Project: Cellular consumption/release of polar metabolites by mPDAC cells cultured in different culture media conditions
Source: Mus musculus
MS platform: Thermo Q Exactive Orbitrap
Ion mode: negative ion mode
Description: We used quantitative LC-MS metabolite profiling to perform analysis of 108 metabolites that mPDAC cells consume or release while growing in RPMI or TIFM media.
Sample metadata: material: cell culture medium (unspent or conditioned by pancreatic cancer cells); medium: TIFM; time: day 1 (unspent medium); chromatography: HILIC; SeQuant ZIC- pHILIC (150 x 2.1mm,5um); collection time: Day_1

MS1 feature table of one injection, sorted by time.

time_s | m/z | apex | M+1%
596 | 188.421 | 4.2e4 | -
596 | 188.106 | 3.8e4 | -
596 | 126.998 | 3.8e4 | -
596 | 399.026 | 3.4e4 | -
596 | 504.054 | 3.1e4 | -
596 | 527.044 | 2.9e4 | -
596 | 384.526 | 2.2e4 | -
596 | 224.237 | 2.2e4 | -
597 | 94.978 | 1.5e5 | -
597 | 502.059 | 1.3e5 | -
597 | 499.055 | 1.3e5 | -
597 | 624.072 | 6.6e4 | -
597 | 755.097 | 5.6e4 | -
597 | 111.948 | 4.2e4 | -
597 | 464.134 | 4.2e4 | -
597 | 159.423 | 4.0e4 | -
597 | 649.057 | 3.8e4 | -
597 | 646.054 | 3.4e4 | -
597 | 121.110 | 2.7e4 | -
597 | 113.226 | 2.6e4 | -
597 | 117.436 | 2.5e4 | -
597 | 152.924 | 2.5e4 | -
598 | 164.001 | 1.9e5 | -
598 | 114.021 | 6.3e4 | -
598 | 630.079 | 5.7e4 | -
598 | 114.057 | 4.0e4 | -
598 | 180.118 | 3.9e4 | -
598 | 138.021 | 3.7e4 | -
598 | 899.090 | 3.0e4 | -
598 | 167.014 | 2.6e4 | -
598 | 79.106 | 2.5e4 | -
598 | 902.093 | 2.4e4 | -
598 | 88.764 | 2.3e4 | -
598 | 121.235 | 2.2e4 | -
598 | 85.193 | 2.1e4 | -
599 | 113.037 | 1.5e5 | -
599 | 255.032 | 1.2e5 | -
599 | 125.005 | 1.2e5 | -
599 | 627.076 | 8.6e4 | -
599 | 115.005 | 7.5e4 | -
599 | 254.023 | 6.6e4 | -
599 | 505.062 | 5.9e4 | -
599 | 749.090 | 5.7e4 | -
599 | 167.005 | 5.3e4 | -
599 | 256.063 | 4.2e4 | -
599 | 121.030 | 3.9e4 | -
599 | 136.864 | 3.4e4 | -
599 | 245.161 | 3.3e4 | -
599 | 324.154 | 3.2e4 | -
599 | 160.063 | 3.0e4 | -
599 | 143.072 | 2.8e4 | -
599 | 149.996 | 2.2e4 | -
599 | 78.090 | 2.1e4 | -
599 | 97.521 | 2.0e4 | -
601 | 245.090 | 1.5e5 | -
601 | 126.009 | 9.7e4 | -
601 | 207.992 | 8.5e4 | -
601 | 73.030 | 4.2e4 | -
601 | 880.112 | 3.9e4 | -
601 | 401.950 | 3.3e4 | -
601 | 159.419 | 2.8e4 | -
602 | 458.183 | 7.8e4 | -
602 | 524.041 | 5.2e4 | -
602 | 116.026 | 3.5e4 | -
602 | 419.960 | 2.6e4 | -
602 | 132.044 | 2.5e4 | -
602 | 219.997 | 2.5e4 | -
603 | 124.021 | 1.0e5 | -
603 | 168.701 | 3.3e4 | -
603 | 159.477 | 2.9e4 | -
603 | 163.989 | 2.8e4 | -
603 | 340.967 | 2.7e4 | -
603 | 138.026 | 2.5e4 | -
603 | 105.937 | 2.1e4 | -
604 | 111.010 | 1.0e5 | -
604 | 205.037 | 8.7e4 | -
604 | 320.097 | 7.8e4 | -
604 | 144.068 | 6.4e4 | -
604 | 163.036 | 4.8e4 | -
604 | 311.112 | 4.7e4 | -
604 | 85.204 | 2.0e4 | -
605 | 194.078 | 2.5e5 | -
605 | 100.041 | 1.3e5 | -
605 | 145.052 | 7.3e4 | -
605 | 104.055 | 3.8e4 | -
605 | 157.016 | 3.3e4 | -
605 | 277.014 | 3.2e4 | -
605 | 418.004 | 3.1e4 | -
605 | 104.004 | 3.0e4 | -
605 | 199.002 | 2.6e4 | -
605 | 210.995 | 2.5e4 | -
607 | 274.010 | 1.3e5 | -
607 | 173.011 | 8.6e4 | -
607 | 132.925 | 8.5e4 | -
607 | 150.088 | 7.3e4 | -
607 | 197.086 | 5.3e4 | -
607 | 313.074 | 3.9e4 | -
607 | 113.000 | 3.0e4 | -
607 | 323.101 | 2.9e4 | -
607 | 144.031 | 2.6e4 | -
607 | 341.034 | 2.6e4 | -
607 | 143.109 | 2.6e4 | -
607 | 201.115 | 2.0e4 | -
607 | 302.983 | 2.0e4 | -
608 | 378.957 | 1.2e5 | -
608 | 82.030 | 7.3e4 | -
608 | 77.015 | 5.5e4 | -
608 | 177.071 | 5.0e4 | -
608 | 293.178 | 4.6e4 | -
608 | 166.064 | 4.2e4 | -
608 | 237.952 | 3.8e4 | -
608 | 260.982 | 3.4e4 | -
608 | 292.061 | 2.9e4 | -
608 | 357.942 | 2.7e4 | -
608 | 248.074 | 2.6e4 | -
608 | 159.068 | 2.6e4 | -
608 | 77.970 | 2.5e4 | -
609 | 298.974 | 2.6e5 | 14
609 | 270.105 | 1.2e5 | -
609 | 116.929 | 1.0e5 | -
609 | 225.101 | 5.1e4 | -
609 | 362.025 | 4.2e4 | -
609 | 137.988 | 3.7e4 | -
609 | 447.026 | 3.2e4 | -
609 | 239.025 | 2.3e4 | -
610 | 94.978 | 1.5e5 | -
610 | 301.978 | 1.0e5 | -
610 | 302.975 | 9.0e4 | -
610 | 305.014 | 7.0e4 | -
610 | 369.048 | 5.8e4 | -
610 | 211.933 | 4.1e4 | -
610 | 195.908 | 4.0e4 | -
610 | 453.931 | 3.5e4 | -
610 | 229.974 | 3.5e4 | -
610 | 269.966 | 3.0e4 | -
610 | 122.026 | 2.5e4 | -
610 | 184.969 | 2.0e4 | -
611 | 174.956 | 2.1e5 | -
611 | 313.933 | 8.8e4 | -
611 | 310.905 | 7.9e4 | -
611 | 236.955 | 4.4e4 | -
611 | 258.984 | 3.3e4 | -
611 | 175.063 | 2.8e4 | -
611 | 128.998 | 2.6e4 | -
611 | 379.957 | 2.4e4 | -
611 | 187.063 | 2.3e4 | -
613 | 194.907 | 2.7e5 | -
613 | 154.949 | 2.6e5 | -
613 | 79.958 | 1.1e5 | -
613 | 225.112 | 6.6e4 | -
613 | 288.911 | 6.6e4 | -
613 | 252.886 | 6.2e4 | -
613 | 233.926 | 6.2e4 | -
613 | 272.885 | 4.7e4 | -
613 | 254.044 | 3.1e4 | -
613 | 140.920 | 3.1e4 | -
613 | 78.920 | 2.8e4 | -
613 | 156.945 | 2.7e4 | -
613 | 75.070 | 2.6e4 | -
613 | 86.044 | 2.4e4 | -
613 | 188.941 | 2.4e4 | -
613 | 99.010 | 2.1e4 | -
614 | 286.914 | 1.1e5 | -
614 | 265.085 | 6.3e4 | -
614 | 217.085 | 4.8e4 | -
614 | 324.047 | 4.5e4 | -
614 | 138.060 | 4.0e4 | -
614 | 142.918 | 3.2e4 | -
614 | 167.045 | 2.9e4 | -
614 | 283.109 | 2.8e4 | -
615 | 284.101 | 2.6e5 | -
615 | 358.991 | 1.3e5 | -
615 | 282.012 | 1.2e5 | -
615 | 319.030 | 1.1e5 | -
615 | 279.002 | 1.0e5 | -
615 | 247.992 | 8.9e4 | -
615 | 209.936 | 7.7e4 | -
615 | 355.981 | 7.4e4 | -
615 | 280.000 | 6.6e4 | -
615 | 254.884 | 6.3e4 | -
615 | 234.924 | 3.9e4 | -
615 | 411.093 | 3.8e4 | -
615 | 293.131 | 3.8e4 | -
615 | 212.930 | 3.3e4 | -
615 | 443.122 | 2.3e4 | -
615 | 185.966 | 2.2e4 | -
616 | 106.043 | 1.3e5 | -
616 | 283.010 | 9.9e4 | -
616 | 249.999 | 6.8e4 | -
616 | 334.102 | 5.5e4 | -
616 | 284.140 | 4.6e4 | -
616 | 336.901 | 3.8e4 | -
617 | 316.113 | 2.0e5 | -
617 | 76.030 | 8.8e4 | -
617 | 354.083 | 7.8e4 | -
617 | 203.035 | 7.4e4 | -
617 | 423.930 | 7.1e4 | -
617 | 200.025 | 4.4e4 | -
617 | 185.024 | 3.7e4 | -
617 | 301.056 | 3.5e4 | -
